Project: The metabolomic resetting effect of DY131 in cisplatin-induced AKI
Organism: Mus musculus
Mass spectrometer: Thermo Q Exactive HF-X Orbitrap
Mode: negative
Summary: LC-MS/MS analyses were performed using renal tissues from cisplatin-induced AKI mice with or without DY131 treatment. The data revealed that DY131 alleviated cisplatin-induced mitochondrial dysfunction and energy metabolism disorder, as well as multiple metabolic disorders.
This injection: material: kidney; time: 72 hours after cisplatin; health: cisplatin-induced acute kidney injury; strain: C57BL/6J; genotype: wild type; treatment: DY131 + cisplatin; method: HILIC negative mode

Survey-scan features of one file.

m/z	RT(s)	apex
451.088	253	6.9e4
93.008	253	2.9e4
216.123	253	1.3e5
177.979	253	8.1e4
302.055	253	7.2e4
146.965	254	2.4e5
73.028	254	5.8e4
226.996	254	4.8e4
204.052	254	4.2e4
214.107	255	8.1e4
134.893	255	3.4e4
82.953	255	3.1e4
211.108	255	2.6e4
85.003	256	9.1e4
290.001	256	4.8e4
202.025	256	2.7e4
363.000	256	1.9e4
118.040	257	2.7e4
251.103	258	2.7e4
158.045	259	7.6e4
140.045	259	2.6e4
568.268	260	7.4e4
112.998	260	6.0e4
129.029	261	1.2e5
102.026	261	1.2e5
242.078	261	1.0e5
86.024	261	7.1e4
239.077	261	2.1e4
185.056	262	4.9e4
160.039	262	2.4e4
95.024	263	8.2e4
152.034	263	7.9e4
218.041	263	7.7e4
256.235	263	7.2e4
199.071	263	5.0e4
156.048	263	4.6e4
200.092	263	3.5e4
542.251	263	2.8e4
325.184	263	2.3e4
297.243	263	1.9e4
153.029	264	1.2e5
306.057	264	7.3e4
235.071	264	4.4e4
319.139	264	3.1e4
74.024	264	3.1e4
225.149	264	2.7e4
180.066	264	1.4e4
177.033	265	1.8e5
520.268	265	3.3e4
190.071	265	3.0e4
96.959	266	1.5e5
230.102	266	7.0e4
191.019	266	2.7e4
94.979	267	9.0e4
172.957	267	3.7e4
191.978	267	3.5e4
193.994	267	2.7e4
110.035	268	1.1e5
230.996	268	9.2e4
114.001	268	7.8e4
227.139	268	5.0e4
437.268	268	3.1e4
595.288	268	1.8e5
144.029	268	1.0e5
522.283	268	6.1e4
202.107	268	4.1e4
126.018	269	8.7e4
571.287	269	5.8e4
82.029	269	2.3e4
206.048	270	1.5e5
236.104	270	1.4e4
116.933	271	2.2e5
88.039	271	1.5e5
140.034	271	1.3e5
402.070	271	3.8e4
455.079	271	2.2e4
383.077	271	2.0e4
139.014	271	1.6e4
260.077	272	2.5e5
619.288	272	1.7e5
496.268	272	1.3e5
170.045	272	7.3e4
308.077	272	4.3e4
188.092	272	2.7e4
158.081	272	2.6e4
198.031	272	2.5e4
199.169	272	2.4e4
193.008	272	2.0e4
445.058	272	1.4e4
184.060	273	2.3e4
236.971	273	1.6e4
597.304	274	1.7e5
161.045	274	1.1e5
86.006	274	1.1e5
109.051	274	7.7e4
132.867	274	4.7e4
134.864	274	3.1e4
167.118	274	1.9e4
120.037	275	1.0e5
194.081	275	2.0e4
